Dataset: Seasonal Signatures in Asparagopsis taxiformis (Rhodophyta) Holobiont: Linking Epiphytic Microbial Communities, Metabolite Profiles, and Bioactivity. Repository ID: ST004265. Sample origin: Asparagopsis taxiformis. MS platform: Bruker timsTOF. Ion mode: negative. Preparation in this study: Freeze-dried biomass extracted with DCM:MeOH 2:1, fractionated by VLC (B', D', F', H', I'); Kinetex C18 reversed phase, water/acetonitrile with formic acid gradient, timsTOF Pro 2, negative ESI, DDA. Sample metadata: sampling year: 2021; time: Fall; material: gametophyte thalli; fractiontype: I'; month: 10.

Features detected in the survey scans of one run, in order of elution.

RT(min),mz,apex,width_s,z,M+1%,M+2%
7.10,615.2241,2.1e3,6,-,-,-
7.10,299.0441,1.8e3,9,-,-,-
7.10,675.2398,1.6e3,6,-,-,-
7.17,600.3302,2.2e3,5,-,-,-
7.17,449.1591,1.9e3,7,-,-,-
7.19,269.2124,2.2e3,5,-,-,-
7.23,235.1345,1.9e3,4,-,-,-
7.25,319.2307,2.4e3,13,-,-,-
7.26,162.9601,2.0e3,69,-,-,-
7.28,166.9573,1.4e3,20,-,-,-
7.30,719.3115,1.7e3,9,-,-,-
7.32,295.2280,2.2e3,8,-,-,-
7.32,440.8604,1.5e3,10,-,-,-
7.34,310.8782,1.6e3,16,-,-,-
7.34,244.9061,1.6e3,18,-,-,-
7.40,463.1753,2.4e3,6,-,-,-
7.46,285.2430,1.7e3,5,-,-,-
7.48,785.3730,2.1e3,6,-,-,-
7.48,631.3824,1.3e3,5,-,-,-
7.50,435.3115,1.6e3,6,-,-,-
7.52,803.3036,2.0e3,5,-,-,-
7.52,757.3602,1.9e3,5,-,-,-
7.54,485.3274,1.7e3,6,-,-,-
7.58,114.9339,1.2e3,9,-,-,-
7.60,144.9646,1.6e3,23,-,-,-
7.60,244.9061,1.5e3,37,-,-,-
7.61,419.1517,2.0e3,15,-,-,-
7.61,253.0932,1.4e3,14,-,-,-
7.61,443.1414,1.3e3,16,-,-,-
7.65,465.3579,2.2e3,8,-,-,-
7.76,478.2934,2.5e3,5,-,-,-
7.78,251.2013,1.7e3,8,-,-,-
7.80,194.9061,1.4e3,22,-,-,-
7.82,263.1658,2.3e3,6,-,-,-
7.82,204.9134,2.2e3,77,-,-,-
7.89,419.2803,1.2e3,6,-,-,-
7.91,246.8981,1.7e3,53,-,-,-
8.03,383.1746,1.2e3,10,-,-,-
8.06,623.3213,2.0e3,7,-,-,-
8.06,419.1511,2.0e3,20,-,-,-
8.08,884.5605,1.3e3,26,-,-,-
8.12,253.0928,1.9e3,9,-,-,-
8.12,367.1641,1.4e3,18,-,-,-
8.14,823.5351,1.2e3,25,-,-,-
8.32,443.1413,2.3e3,44,-,-,-
8.40,144.9647,1.4e3,22,-,-,-
8.44,341.2697,2.5e3,5,-,-,-
8.44,331.2911,1.6e3,12,-,-,-
8.44,100.9336,1.2e3,4,-,-,-
8.46,544.4213,1.9e3,4,-,-,-
8.48,355.2845,1.3e3,4,-,-,-
8.53,489.2682,2.0e3,78,-,-,-
8.53,221.0673,1.5e3,12,-,-,-
8.55,134.9731,2.5e3,53,-,-,-
8.57,469.2382,2.1e3,73,-,-,-
8.71,327.1790,1.4e3,24,-,-,-
8.73,465.2239,2.3e3,55,-,-,-
8.77,271.2280,2.3e3,83,-,-,-
8.77,430.2492,1.6e3,43,-,-,-
8.79,365.2180,1.5e3,10,-,-,-
8.79,270.2516,1.3e3,12,-,-,-
8.82,481.3311,2.0e3,5,-,-,-
8.84,428.3380,2.0e3,9,-,-,-
8.84,521.2190,1.6e3,35,-,-,-
8.84,116.9724,1.4e3,19,-,-,-
8.86,114.9340,1.9e3,92,-,-,-
8.86,127.0014,1.4e3,12,-,-,-
8.88,172.9579,2.2e3,69,-,-,-
8.90,666.2387,1.3e3,17,-,-,-
8.92,369.2801,1.5e3,41,-,-,-
8.94,367.1618,1.5e3,39,-,-,-
8.94,470.2609,1.4e3,58,-,-,-
8.96,507.3681,2.2e3,16,-,-,-
8.96,937.4171,2.1e3,17,-,-,-
8.99,549.3818,1.9e3,5,-,-,-
8.99,935.4177,1.6e3,16,-,-,-
9.01,855.4919,2.4e3,30,-,-,-
9.01,883.5548,1.4e3,18,-,-,-
9.03,468.2330,1.6e3,54,-,-,-
9.05,425.1851,1.4e3,11,-,-,-
9.08,856.4958,1.3e3,6,-,-,-
9.08,141.0166,1.3e3,13,-,-,-
9.08,357.3197,1.3e3,24,-,-,-
9.08,130.9441,1.1e3,11,-,-,-
9.10,811.4679,2.5e3,6,-,-,-
9.10,411.1691,1.8e3,22,-,-,-
9.12,627.4030,1.6e3,8,-,-,-
9.15,487.1924,1.7e3,57,-,-,-
9.15,127.0011,1.5e3,25,-,-,-
9.21,556.3000,2.1e3,23,-,-,-
9.21,154.9473,2.1e3,79,-,-,-
9.21,869.5083,2.0e3,10,-,-,-
9.21,477.2783,1.5e3,17,-,-,-
9.23,703.2993,1.3e3,7,-,-,-
9.26,405.0359,1.9e3,17,-,-,-
9.26,489.1901,1.7e3,55,-,-,-
9.26,332.2946,1.7e3,25,-,-,-
9.26,842.6057,1.3e3,18,-,-,-
9.26,124.9909,1.2e3,10,-,-,-
9.29,456.2700,2.1e3,39,-,-,-
9.29,682.3313,1.9e3,52,-,-,-
9.29,305.0030,1.6e3,18,-,-,-
9.29,345.0150,1.3e3,13,-,-,-
9.32,391.0207,1.6e3,16,-,-,-
9.32,536.2942,1.6e3,15,-,-,-
9.32,442.2646,1.5e3,18,-,-,-
9.35,841.6029,2.1e3,38,-,-,-
9.35,827.5879,1.8e3,21,-,-,-
9.35,563.2477,1.4e3,10,-,-,-
9.40,397.3319,1.9e3,6,-,-,-
9.45,637.4303,1.4e3,8,-,-,-
9.50,513.3602,1.5e3,16,-,-,-
9.52,1001.3708,1.9e3,7,-,-,-
9.52,529.4617,1.6e3,51,-,-,-
9.61,652.2862,2.3e3,9,-,-,-
9.61,488.2576,1.7e3,9,-,-,-
9.70,816.5911,1.6e3,37,-,-,-
9.73,435.2964,1.7e3,57,-,-,-
9.73,487.3785,1.5e3,12,-,-,-
9.73,446.2410,1.3e3,18,-,-,-
9.76,523.3963,2.5e3,14,-,-,-
9.76,114.9343,1.3e3,14,-,-,-
9.79,791.5433,1.4e3,18,-,-,-
9.82,421.2807,1.2e3,21,-,-,-
9.85,802.5749,1.5e3,11,-,-,-
9.88,909.5778,2.4e3,7,-,-,-
9.88,221.1546,1.6e3,27,-,-,-
9.91,648.2493,2.3e3,8,-,-,-
9.91,456.2693,2.2e3,11,-,-,-
9.91,560.2787,1.7e3,9,-,-,-
9.91,493.3883,1.5e3,11,-,-,-
9.91,421.1489,1.4e3,18,-,-,-
9.94,703.2985,2.3e3,11,-,-,-
10.03,481.4263,1.6e3,27,-,-,-
10.03,421.2807,1.2e3,21,-,-,-
10.06,720.3200,2.1e3,21,-,-,-
10.06,481.3024,1.9e3,120,-,-,-
10.15,626.2708,2.4e3,13,-,-,-
10.21,465.3076,2.5e3,50,-,-,-
10.21,842.4783,2.1e3,45,-,-,-
10.21,732.5923,1.6e3,63,-,-,-
10.21,171.1027,1.3e3,18,-,-,-
10.24,673.2966,2.1e3,13,-,-,-
10.27,696.6149,2.4e3,68,-,-,-
10.27,554.5153,2.0e3,9,-,-,-
10.27,442.2648,1.8e3,41,-,-,-
10.27,865.5258,1.6e3,38,-,-,-
10.36,600.4843,1.9e3,8,-,-,-
10.36,378.2964,1.3e3,33,-,-,-
10.39,887.4638,2.4e3,28,-,-,-
10.39,367.2625,1.8e3,39,-,-,-
10.39,719.4893,1.6e3,8,-,-,-
10.39,366.2680,1.4e3,26,-,-,-
10.42,392.3121,2.0e3,82,-,-,-
10.42,420.1529,1.4e3,28,-,-,-
10.42,343.2679,1.4e3,22,-,-,-
10.42,756.5313,1.2e3,19,-,-,-
10.45,641.3059,1.3e3,11,-,-,-
10.48,785.4959,1.7e3,11,-,-,-
10.48,221.1548,1.4e3,57,-,-,-
10.52,486.2732,1.2e3,28,-,-,-
10.52,523.3374,1.1e3,13,-,-,-
10.55,720.3203,2.2e3,13,-,-,-
10.61,662.3278,2.5e3,9,-,-,-
10.61,551.4681,1.8e3,13,-,-,-
10.61,699.5064,1.6e3,7,-,-,-
10.61,487.3648,1.4e3,11,-,-,-
10.61,913.5052,1.2e3,13,-,-,-
10.64,915.6039,2.2e3,8,-,-,-
10.64,606.4873,2.0e3,9,-,-,-
10.64,819.5727,1.8e3,36,-,-,-
10.64,827.5876,1.7e3,39,-,-,-
10.64,228.8331,1.4e3,17,-,-,-
10.67,171.1389,1.4e3,33,-,-,-
10.67,841.6040,1.3e3,21,-,-,-
10.73,750.3046,2.4e3,15,-,-,-
10.73,900.4949,1.4e3,15,-,-,-
10.73,172.9105,1.2e3,34,-,-,-
10.76,743.5312,2.4e3,11,-,-,-
10.76,621.4826,2.1e3,51,-,-,-
10.76,844.6236,1.6e3,26,-,-,-
10.76,418.3432,1.6e3,36,-,-,-
10.76,605.4453,1.4e3,19,-,-,-
10.80,613.3291,2.4e3,68,-,-,-
10.80,395.3895,2.3e3,28,-,-,-
10.80,553.3117,1.6e3,56,-,-,-
10.80,325.1842,1.3e3,26,-,-,-
10.83,124.9244,2.5e3,92,-,-,-
10.86,831.5860,2.4e3,7,-,-,-
10.86,931.4206,1.9e3,7,-,-,-
10.86,725.5177,1.9e3,20,-,-,-
10.86,749.5427,1.8e3,17,-,-,-
10.89,735.5270,2.5e3,62,-,-,-
10.89,736.5288,2.0e3,48,-,-,-
10.89,725.4138,1.9e3,11,-,-,-
10.89,645.5139,1.7e3,71,-,-,-
10.89,933.4590,1.6e3,7,-,-,-
10.89,199.1703,1.5e3,63,-,-,-
10.92,969.4361,2.4e3,35,-,-,-
10.92,561.4390,2.3e3,43,-,-,-
10.92,126.9222,2.2e3,96,-,-,-
10.92,725.5017,1.6e3,9,-,-,-
10.92,753.5474,1.5e3,22,-,-,-
10.92,719.4510,1.5e3,11,-,-,-
10.92,473.2828,1.5e3,38,-,-,-
10.95,719.6715,2.2e3,9,-,-,-
10.95,717.5730,2.2e3,36,-,-,-
10.95,718.6966,2.1e3,7,3,86,-
10.95,669.6043,2.1e3,41,-,-,-
10.95,455.2714,2.1e3,76,-,-,-
10.95,555.3096,2.0e3,65,-,-,-
10.95,773.6328,2.0e3,36,-,-,-
10.95,713.4266,2.0e3,18,-,-,-
10.95,704.8463,2.0e3,11,3,112,-
10.95,740.2181,1.9e3,8,-,-,-
10.95,755.4262,1.9e3,35,-,-,-
10.95,718.9622,1.9e3,13,-,-,-
10.95,487.2685,1.9e3,61,-,-,-
10.95,705.6767,1.9e3,13,-,-,-
10.95,705.1359,1.8e3,13,3,122,-
10.95,704.6920,1.8e3,7,-,-,-
10.95,365.2185,1.6e3,43,-,-,-
10.95,938.3974,1.6e3,9,-,-,-
10.95,779.5738,1.6e3,34,-,-,-
10.95,618.2827,1.5e3,11,-,-,-
10.95,719.8480,1.5e3,11,-,-,-
10.95,299.0993,1.5e3,37,-,-,-
10.95,103.0035,1.4e3,17,-,-,-
10.95,720.1219,1.4e3,8,-,-,-
10.95,718.7647,1.4e3,9,-,-,-
10.95,799.5562,1.3e3,13,-,-,-
10.95,311.1692,1.2e3,23,-,-,-
10.98,124.9914,2.3e3,60,-,-,-
10.98,174.0775,2.3e3,21,-,-,-
10.98,704.9009,2.3e3,11,-,-,-
10.98,718.5749,2.3e3,20,-,-,-
10.98,719.4884,2.2e3,15,2,63,-
10.98,705.6451,2.2e3,11,3,71,-
10.98,705.0360,2.1e3,9,-,-,-
10.98,129.0558,2.1e3,53,-,-,-
10.98,704.9695,1.9e3,11,2,115,-
10.98,797.5561,1.9e3,35,-,-,-
10.98,719.8103,1.9e3,11,-,-,-
10.98,705.7105,1.8e3,8,-,-,-
10.98,705.0127,1.7e3,11,-,-,-
10.98,718.7911,1.7e3,9,-,-,-
10.98,704.6640,1.7e3,9,-,-,-
10.98,704.7379,1.7e3,9,3,111,-
10.98,601.3558,1.6e3,22,-,-,-
10.98,722.3017,1.5e3,11,-,-,-
10.98,294.1797,1.5e3,21,-,-,-
10.98,720.6041,1.2e3,9,-,-,-
11.01,732.3302,2.4e3,24,-,-,-
11.01,857.4614,2.3e3,12,-,-,-
11.01,787.5523,2.3e3,18,-,-,-
11.01,311.1176,2.2e3,81,-,-,-
11.01,669.4112,2.1e3,22,-,-,-
11.01,343.2679,2.0e3,39,-,-,-
11.01,363.1849,2.0e3,81,-,-,-
11.01,411.1697,1.9e3,120,-,-,-
11.01,719.1936,1.8e3,11,-,-,-
11.01,680.4779,1.8e3,19,-,-,-
11.01,615.3626,1.7e3,56,-,-,-
11.01,733.4349,1.5e3,24,-,-,-
11.01,502.4181,1.5e3,36,-,-,-
11.05,555.2670,2.5e3,113,-,-,-
11.05,614.3581,2.5e3,79,-,-,-
11.05,903.4482,2.2e3,11,-,-,-
11.05,536.3821,2.1e3,27,-,-,-
11.05,746.3460,1.8e3,20,-,-,-
11.05,839.5349,1.8e3,17,-,-,-
11.05,591.4307,1.7e3,58,-,-,-
11.05,425.1851,1.7e3,26,-,-,-
11.05,480.3070,1.4e3,26,-,-,-
11.08,144.9648,2.4e3,174,-,-,-
11.08,421.1490,2.2e3,79,-,-,-
11.08,170.8451,1.9e3,65,-,-,-
11.08,288.7786,1.7e3,29,-,-,-
11.08,237.0987,1.6e3,67,-,-,-
11.11,681.4851,1.4e3,14,-,-,-
11.15,214.8351,2.5e3,20,-,-,-
11.15,738.5959,2.1e3,36,-,-,-
11.15,609.5570,1.8e3,28,-,-,-
11.17,987.6258,2.2e3,8,-,-,-
11.17,506.8982,2.1e3,7,-,-,-
11.17,1001.6419,1.9e3,7,-,-,-
11.17,232.9250,1.5e3,13,-,-,-
11.17,758.4008,1.3e3,6,-,-,-
11.19,847.5562,2.2e3,13,-,-,-
11.19,722.4228,2.0e3,8,-,-,-
11.19,768.4273,1.8e3,7,-,-,-
11.19,935.4527,1.5e3,7,-,-,-
11.20,102.9569,1.5e3,16,-,-,-
11.22,575.4317,2.5e3,9,-,-,-
11.22,945.4780,1.5e3,7,-,-,-
11.24,302.9877,2.4e3,11,-,-,-
11.24,592.4348,1.8e3,9,-,-,-
11.26,848.5597,1.6e3,7,-,-,-
11.26,861.5730,1.6e3,9,-,-,-
11.28,115.9207,1.7e3,31,-,-,-
11.30,101.9336,1.4e3,14,-,-,-
11.32,700.6085,1.5e3,11,-,-,-
11.34,529.4625,2.3e3,61,-,-,-
11.38,708.2512,1.9e3,7,-,-,-
11.38,666.3026,1.7e3,8,-,-,-
11.38,332.2960,1.3e3,9,-,-,-
11.41,405.0371,2.1e3,8,-,-,-
11.41,556.3018,2.0e3,9,-,-,-
11.41,703.2992,2.0e3,9,-,-,-
11.41,680.3177,1.8e3,11,-,-,-
11.43,741.6431,1.1e3,17,-,-,-
11.50,497.3403,1.4e3,4,-,-,-
11.50,654.6047,1.4e3,24,-,-,-
11.52,720.2959,2.0e3,7,-,-,-
11.55,983.5934,1.8e3,7,-,-,-
11.55,973.5662,1.6e3,4,-,-,-
11.57,719.5981,2.4e3,37,-,-,-
11.57,997.6091,2.4e3,8,-,-,-
11.59,234.9209,2.3e3,21,-,-,-
11.59,174.9541,1.8e3,18,-,-,-
11.65,374.8605,1.6e3,12,-,-,-
11.65,174.8873,1.2e3,8,-,-,-
11.67,316.8896,2.0e3,15,-,-,-
11.67,380.8478,1.7e3,9,-,-,-
11.68,300.8745,1.8e3,9,-,-,-
11.68,382.8411,1.5e3,7,-,-,-
11.68,436.8208,1.4e3,7,-,-,-
11.70,156.9436,1.8e3,14,-,-,-
11.70,525.2115,1.6e3,5,-,-,-
11.72,278.8718,2.5e3,13,-,-,-
11.72,416.8146,1.7e3,8,-,-,-
11.72,256.9222,1.2e3,8,-,-,-
11.74,798.5553,1.4e3,18,-,-,-
11.77,354.8536,2.5e3,14,-,-,-
11.77,156.9549,1.5e3,11,-,-,-
11.81,134.9732,2.5e3,65,-,-,-
11.81,808.5326,1.2e3,6,-,-,-
11.82,119.9472,2.3e3,15,-,-,-
11.82,274.8796,2.2e3,11,-,-,-
11.84,180.9263,2.5e3,24,-,-,-
11.86,116.9726,1.9e3,26,-,-,-
11.88,248.8957,1.5e3,17,-,-,-
11.89,410.8238,1.3e3,7,-,-,-
11.89,288.8885,1.3e3,15,-,-,-
11.93,354.8591,1.9e3,16,-,-,-
11.95,368.8375,1.2e3,9,-,-,-
11.97,120.9488,1.9e3,12,-,-,-
11.99,394.8524,1.7e3,52,-,-,-
12.01,115.9205,1.6e3,19,-,-,-
12.03,562.7999,2.0e3,33,-,-,-
12.03,390.8319,1.7e3,27,-,-,-
12.05,246.9427,2.4e3,42,-,-,-
12.05,162.8937,2.2e3,15,-,-,-
12.05,240.8711,2.0e3,15,-,-,-
12.05,284.8676,2.0e3,34,-,-,-
12.05,226.8304,1.9e3,17,-,-,-
12.07,238.8699,1.8e3,11,-,-,-
12.07,237.8715,1.5e3,11,-,-,-
12.09,456.8051,1.6e3,24,-,-,-
12.09,534.8182,1.5e3,26,-,-,-
12.09,428.8378,1.4e3,11,-,-,-
12.11,253.0931,2.3e3,40,-,-,-
12.11,178.9030,1.9e3,39,-,-,-
12.11,758.7532,1.6e3,13,-,-,-
12.11,679.7720,1.4e3,13,-,-,-
12.11,646.7868,1.4e3,19,-,-,-
12.11,328.8897,1.3e3,20,-,-,-
12.11,573.8097,1.2e3,8,-,-,-
12.13,540.8209,2.1e3,31,-,-,-
12.13,192.9116,1.9e3,36,-,-,-
12.13,840.6993,1.8e3,26,-,-,-
12.13,425.8490,1.6e3,21,-,-,-
12.13,626.7906,1.4e3,13,-,-,-
12.13,556.7982,1.4e3,32,-,-,-
12.13,732.7515,1.3e3,6,-,-,-
12.13,629.7910,1.2e3,12,-,-,-
12.15,673.7663,2.2e3,19,-,-,-
12.15,428.8563,2.0e3,25,-,-,-
12.15,166.9575,1.9e3,48,-,-,-
12.15,184.9680,1.5e3,24,-,-,-
12.15,771.7436,1.5e3,15,-,-,-
12.15,608.7924,1.4e3,15,-,-,-
12.15,362.8912,1.1e3,7,-,-,-
12.17,355.8737,2.2e3,24,-,-,-
12.17,350.8393,2.1e3,33,-,-,-
12.17,474.8483,2.0e3,27,-,-,-
12.17,726.7473,1.5e3,12,-,-,-
12.17,746.7456,1.3e3,11,-,-,-
12.17,690.7603,1.3e3,8,-,-,-
12.18,580.8128,2.3e3,32,-,-,-
12.18,482.8712,1.9e3,25,-,-,-
12.18,693.7638,1.9e3,16,-,-,-
12.18,381.8758,1.6e3,22,-,-,-
12.20,373.8854,2.2e3,32,-,-,-
12.20,738.7588,1.8e3,13,-,-,-
12.20,652.7898,1.8e3,18,-,-,-
12.20,588.7957,1.6e3,11,-,-,-
12.20,395.8514,1.4e3,15,-,-,-
12.20,662.7694,1.4e3,13,-,-,-
12.22,628.7711,2.3e3,29,-,-,-
